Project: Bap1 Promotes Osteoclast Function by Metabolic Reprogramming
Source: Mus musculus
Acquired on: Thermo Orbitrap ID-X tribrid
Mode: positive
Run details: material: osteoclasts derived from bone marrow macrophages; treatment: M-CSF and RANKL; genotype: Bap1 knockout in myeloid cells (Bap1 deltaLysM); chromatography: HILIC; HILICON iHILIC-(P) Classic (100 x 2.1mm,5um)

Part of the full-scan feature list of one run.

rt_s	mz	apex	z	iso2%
328	69.564	3.9e4	-	-
328	727.361	3.4e4	-	-
328	112.076	3.0e4	-	-
328	740.156	2.0e4	-	-
328	381.145	1.4e4	-	-
330	126.019	1.6e5	-	-
330	697.102	1.4e5	1	-
330	688.588	1.1e5	2	-
330	822.116	6.5e4	-	-
330	759.608	6.1e4	1	-
330	813.603	5.8e4	1	-
330	823.114	5.5e4	-	-
330	893.137	5.2e4	-	-
330	643.108	4.7e4	-	-
330	630.073	4.3e4	-	-
330	690.585	2.9e4	-	-
330	885.124	2.8e4	2	-
330	84.081	2.3e4	-	-
330	637.071	1.6e4	-	-
330	179.093	1.5e4	-	-
330	239.149	1.2e4	-	-
332	768.122	1.1e5	1	-
332	143.049	1.0e5	-	-
332	523.048	6.9e4	-	-
332	773.077	6.6e4	-	-
332	252.036	6.5e4	-	-
332	387.089	6.1e4	-	-
332	697.602	4.9e4	1	-
332	505.058	4.6e4	-	-
332	648.063	3.7e4	-	-
332	393.078	2.6e4	-	-
332	375.235	2.2e4	-	-
332	699.579	1.9e4	-	-
332	587.140	1.5e4	-	-
332	525.044	1.3e4	-	-
334	127.019	1.0e5	-	-
334	245.080	9.4e4	-	-
334	620.124	9.1e4	-	-
334	398.033	7.6e4	-	-
334	745.139	7.2e4	-	-
334	504.285	5.1e4	-	-
334	390.108	3.9e4	-	-
334	110.007	2.4e4	-	-
334	228.098	1.6e4	-	-
334	125.979	1.3e4	-	-
335	188.103	5.0e4	-	-
337	168.077	1.5e5	-	-
337	173.479	8.4e4	-	-
337	129.066	4.3e4	-	-
337	215.127	3.3e4	-	-
337	222.097	3.1e4	-	-
337	841.816	2.4e4	-	-
339	274.274	9.8e4	-	-
339	251.070	9.6e4	-	-
339	384.150	9.0e4	-	-
339	318.300	6.9e4	-	-
339	620.082	2.9e4	-	-
339	374.067	2.6e4	-	-
339	158.154	2.4e4	-	-
339	409.992	2.4e4	-	-
339	226.180	2.2e4	-	-
339	202.109	1.8e4	-	-
339	97.027	1.7e4	-	-
339	204.087	1.7e4	-	-
339	172.108	1.3e4	-	-
339	143.129	1.1e4	-	-
340	229.118	1.1e5	1	-
340	142.086	7.3e4	-	-
340	495.067	6.4e4	-	-
340	87.018	6.3e4	-	-
340	945.162	5.5e4	-	-
340	378.224	4.7e4	-	-
340	517.121	3.1e4	-	-
340	400.228	2.9e4	-	-
340	119.035	2.8e4	-	-
340	149.082	2.2e4	-	-
340	151.087	2.2e4	-	-
340	126.066	2.1e4	-	-
340	452.044	1.9e4	-	-
340	123.067	1.7e4	-	-
342	123.055	1.6e5	-	-
342	278.160	8.8e4	-	-
342	497.278	7.9e4	2	-
342	176.093	7.3e4	-	-
342	87.017	6.3e4	-	-
342	637.136	4.9e4	-	-
342	95.060	4.7e4	-	-
342	541.148	4.5e4	-	-
342	348.093	4.2e4	-	-
342	174.087	3.7e4	-	-
342	130.109	3.6e4	-	-
342	717.116	3.6e4	-	-
342	400.244	3.5e4	-	-
342	142.061	3.5e4	-	-
342	159.113	3.4e4	-	-
342	77.237	3.4e4	-	-
342	97.028	2.8e4	-	-
342	473.199	2.7e4	-	-
342	386.026	2.5e4	-	-
342	174.077	2.4e4	-	-
